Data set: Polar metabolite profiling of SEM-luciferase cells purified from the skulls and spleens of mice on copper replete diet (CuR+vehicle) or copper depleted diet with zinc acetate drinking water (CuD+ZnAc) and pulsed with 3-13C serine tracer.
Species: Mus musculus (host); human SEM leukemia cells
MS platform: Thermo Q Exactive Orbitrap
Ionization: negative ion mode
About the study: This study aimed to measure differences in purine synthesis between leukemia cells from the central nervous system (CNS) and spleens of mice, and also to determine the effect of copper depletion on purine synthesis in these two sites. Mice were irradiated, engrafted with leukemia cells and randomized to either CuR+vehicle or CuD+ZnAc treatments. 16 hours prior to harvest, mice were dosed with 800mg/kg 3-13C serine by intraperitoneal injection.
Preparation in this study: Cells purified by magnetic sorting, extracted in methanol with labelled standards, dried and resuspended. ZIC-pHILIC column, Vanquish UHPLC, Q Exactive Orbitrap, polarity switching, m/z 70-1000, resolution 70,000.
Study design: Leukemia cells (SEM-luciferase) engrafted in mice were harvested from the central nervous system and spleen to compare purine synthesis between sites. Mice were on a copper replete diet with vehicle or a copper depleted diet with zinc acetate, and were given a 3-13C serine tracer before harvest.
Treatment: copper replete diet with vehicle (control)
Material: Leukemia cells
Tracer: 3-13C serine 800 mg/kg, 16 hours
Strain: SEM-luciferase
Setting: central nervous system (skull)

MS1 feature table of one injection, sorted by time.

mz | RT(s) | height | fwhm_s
224.057 | 585 | 3.2e5 | 8
411.049 | 585 | 2.6e5 | 10
198.061 | 585 | 2.3e5 | 25
238.987 | 585 | 2.2e5 | 13
422.028 | 587 | 3.0e6 | 10
715.986 | 587 | 3.0e6 | 9
357.949 | 587 | 2.4e6 | 18
476.986 | 587 | 1.9e6 | 10
857.007 | 587 | 1.3e6 | 7
954.984 | 587 | 9.7e5 | 6
521.060 | 587 | 6.2e5 | 7
737.967 | 587 | 5.0e5 | 8
201.052 | 587 | 4.8e5 | 14
453.995 | 587 | 4.8e5 | 9
596.945 | 587 | 4.1e5 | 13
351.094 | 587 | 3.3e5 | 25
602.989 | 587 | 3.3e5 | 24
141.019 | 587 | 3.2e5 | 13
276.084 | 587 | 3.0e5 | 10
835.946 | 587 | 2.9e5 | 7
519.032 | 588 | 4.7e5 | 13
524.000 | 588 | 4.5e5 | 17
672.942 | 589 | 4.0e6 | 8
288.997 | 589 | 3.3e6 | 14
574.964 | 589 | 2.6e6 | 10
813.964 | 589 | 2.3e6 | 8
103.004 | 589 | 1.2e6 | 14
911.941 | 589 | 8.8e5 | 7
175.018 | 589 | 7.7e5 | 45
291.084 | 589 | 4.9e5 | 20
245.007 | 589 | 4.7e5 | 18
378.038 | 589 | 4.4e5 | 21
326.975 | 589 | 4.3e5 | 16
96.944 | 589 | 4.0e5 | 15
542.994 | 589 | 3.9e5 | 8
275.945 | 589 | 3.5e5 | 15
296.983 | 589 | 3.1e5 | 12
154.051 | 589 | 3.1e5 | 22
279.940 | 589 | 3.1e5 | 8
219.063 | 589 | 3.0e5 | 10
641.946 | 589 | 2.8e5 | 10
454.090 | 589 | 2.3e5 | 9
174.947 | 590 | 2.2e6 | 22
277.944 | 590 | 2.1e6 | 15
304.993 | 590 | 1.5e6 | 9
132.947 | 590 | 1.4e6 | 17
307.008 | 590 | 1.3e6 | 17
229.013 | 590 | 1.2e6 | 18
178.941 | 590 | 9.0e5 | 15
455.087 | 590 | 8.5e5 | 13
185.010 | 590 | 5.1e5 | 58
153.991 | 590 | 4.8e5 | 36
84.009 | 590 | 4.8e5 | 14
553.904 | 590 | 4.6e5 | 14
223.025 | 590 | 4.0e5 | 13
199.171 | 590 | 3.8e5 | 54
326.990 | 590 | 3.7e5 | 12
140.977 | 590 | 3.5e5 | 14
370.980 | 590 | 3.5e5 | 21
284.269 | 590 | 3.1e5 | 119
154.994 | 590 | 3.0e5 | 18
365.010 | 590 | 2.7e5 | 18
437.036 | 590 | 2.4e5 | 8
314.906 | 591 | 4.2e6 | 15
433.944 | 591 | 3.8e6 | 10
158.926 | 591 | 3.8e6 | 15
531.921 | 591 | 2.7e6 | 10
412.884 | 591 | 2.1e6 | 15
198.918 | 591 | 1.8e6 | 21
390.902 | 591 | 1.6e6 | 10
98.974 | 591 | 1.4e6 | 18
455.926 | 591 | 1.3e6 | 16
770.922 | 591 | 1.2e6 | 10
629.901 | 591 | 9.7e5 | 9
694.926 | 591 | 7.6e5 | 10
334.881 | 591 | 4.9e5 | 15
378.014 | 591 | 4.7e5 | 13
792.902 | 591 | 4.0e5 | 14
651.881 | 591 | 3.9e5 | 10
135.045 | 591 | 3.6e5 | 119
163.062 | 591 | 3.4e5 | 45
868.897 | 591 | 3.3e5 | 9
123.009 | 591 | 2.9e5 | 18
127.999 | 591 | 2.9e5 | 5
125.901 | 591 | 2.5e5 | 7
333.020 | 591 | 2.3e5 | 12
226.013 | 591 | 2.1e5 | 10
273.002 | 592 | 1.2e6 | 18
197.997 | 592 | 9.7e5 | 53
475.991 | 592 | 6.7e5 | 10
254.914 | 592 | 5.8e5 | 17
134.944 | 592 | 5.4e5 | 17
578.961 | 592 | 5.2e5 | 31
423.163 | 592 | 4.4e5 | 17
343.950 | 592 | 4.3e5 | 8
512.824 | 592 | 3.5e5 | 10
246.074 | 592 | 2.9e5 | 12
749.861 | 592 | 2.7e5 | 6
143.035 | 592 | 2.2e5 | 35
280.036 | 593 | 1.2e6 | 22
253.051 | 593 | 5.0e5 | 14
414.847 | 593 | 4.2e5 | 9
518.000 | 593 | 4.0e5 | 9
420.023 | 595 | 3.6e6 | 13
492.944 | 595 | 3.5e6 | 18
118.952 | 595 | 9.6e5 | 38
463.065 | 595 | 4.2e5 | 15
135.971 | 595 | 3.8e5 | 31
409.147 | 595 | 2.9e5 | 13
261.110 | 596 | 7.4e5 | 13
96.967 | 596 | 7.2e5 | 14
194.938 | 596 | 4.9e5 | 15
175.019 | 596 | 4.4e5 | 27
357.001 | 596 | 4.1e5 | 12
232.903 | 596 | 4.1e5 | 23
488.879 | 596 | 2.0e5 | 8
376.022 | 597 | 6.9e5 | 12
421.041 | 597 | 3.6e5 | 18
229.036 | 597 | 3.0e5 | 9
394.032 | 597 | 2.4e5 | 14
310.980 | 597 | 2.2e5 | 13
377.018 | 598 | 2.7e6 | 12
259.023 | 598 | 1.8e6 | 14
395.029 | 598 | 9.5e5 | 12
337.043 | 598 | 5.7e5 | 16
392.017 | 598 | 5.6e5 | 13
215.033 | 598 | 5.4e5 | 15
197.999 | 598 | 3.8e5 | 15
183.013 | 598 | 3.7e5 | 84
314.994 | 598 | 3.1e5 | 12
197.912 | 598 | 2.7e5 | 66
260.993 | 598 | 2.4e5 | 10
393.013 | 599 | 1.9e6 | 13
277.034 | 599 | 1.7e6 | 13
270.987 | 599 | 1.3e6 | 26
239.078 | 599 | 6.0e5 | 23
225.062 | 599 | 4.5e5 | 15
132.973 | 599 | 4.4e5 | 13
133.007 | 599 | 4.2e5 | 13
167.989 | 599 | 2.5e5 | 25
365.055 | 599 | 2.1e5 | 7
133.009 | 600 | 1.5e6 | 10
177.005 | 600 | 7.5e5 | 17
143.108 | 600 | 4.1e5 | 59
303.096 | 600 | 3.8e5 | 10
319.013 | 602 | 3.3e6 | 12
161.046 | 602 | 2.9e6 | 18
222.063 | 602 | 1.0e6 | 16
197.978 | 602 | 9.5e5 | 28
318.016 | 602 | 8.6e5 | 10
407.085 | 602 | 3.8e5 | 54
293.052 | 602 | 3.6e5 | 30
304.038 | 602 | 3.2e5 | 18
481.066 | 602 | 2.5e5 | 16
423.079 | 602 | 2.3e5 | 32
217.031 | 602 | 2.2e5 | 13
115.077 | 602 | 1.8e5 | 12
332.032 | 603 | 2.1e6 | 14
133.009 | 603 | 2.0e6 | 14
133.019 | 603 | 1.4e6 | 16
350.043 | 603 | 1.1e6 | 13
373.024 | 603 | 5.9e5 | 17
320.076 | 603 | 5.2e5 | 9
230.992 | 603 | 4.9e5 | 14
136.963 | 603 | 4.1e5 | 32
499.202 | 603 | 3.7e5 | 24
119.017 | 603 | 3.7e5 | 12
171.030 | 603 | 3.5e5 | 35
238.978 | 603 | 3.0e5 | 8
235.047 | 603 | 2.8e5 | 12
125.036 | 603 | 2.4e5 | 40
270.978 | 603 | 2.0e5 | 6
225.041 | 603 | 1.8e5 | 8
252.974 | 604 | 8.6e5 | 12
309.047 | 604 | 6.9e5 | 18
125.025 | 604 | 6.3e5 | 27
187.025 | 604 | 3.0e5 | 35
247.027 | 604 | 2.6e5 | 9
237.125 | 604 | 2.2e5 | 30
199.025 | 604 | 2.0e5 | 16
221.061 | 605 | 2.9e6 | 14
299.016 | 605 | 8.0e5 | 16
250.973 | 605 | 4.9e5 | 17
201.039 | 605 | 3.9e5 | 14
308.993 | 605 | 3.6e5 | 12
336.063 | 605 | 3.5e5 | 16
124.041 | 605 | 3.5e5 | 93
465.071 | 605 | 3.4e5 | 10
321.065 | 605 | 2.7e5 | 9
600.930 | 605 | 2.3e5 | 7
137.028 | 605 | 2.1e5 | 5
351.039 | 606 | 4.2e6 | 14
348.027 | 606 | 3.4e6 | 22
315.018 | 606 | 1.9e6 | 14
303.037 | 606 | 1.6e6 | 28
305.033 | 606 | 9.9e5 | 16
141.020 | 606 | 6.6e5 | 29
314.021 | 606 | 6.3e5 | 13
259.047 | 606 | 4.4e5 | 28
301.021 | 606 | 4.1e5 | 14
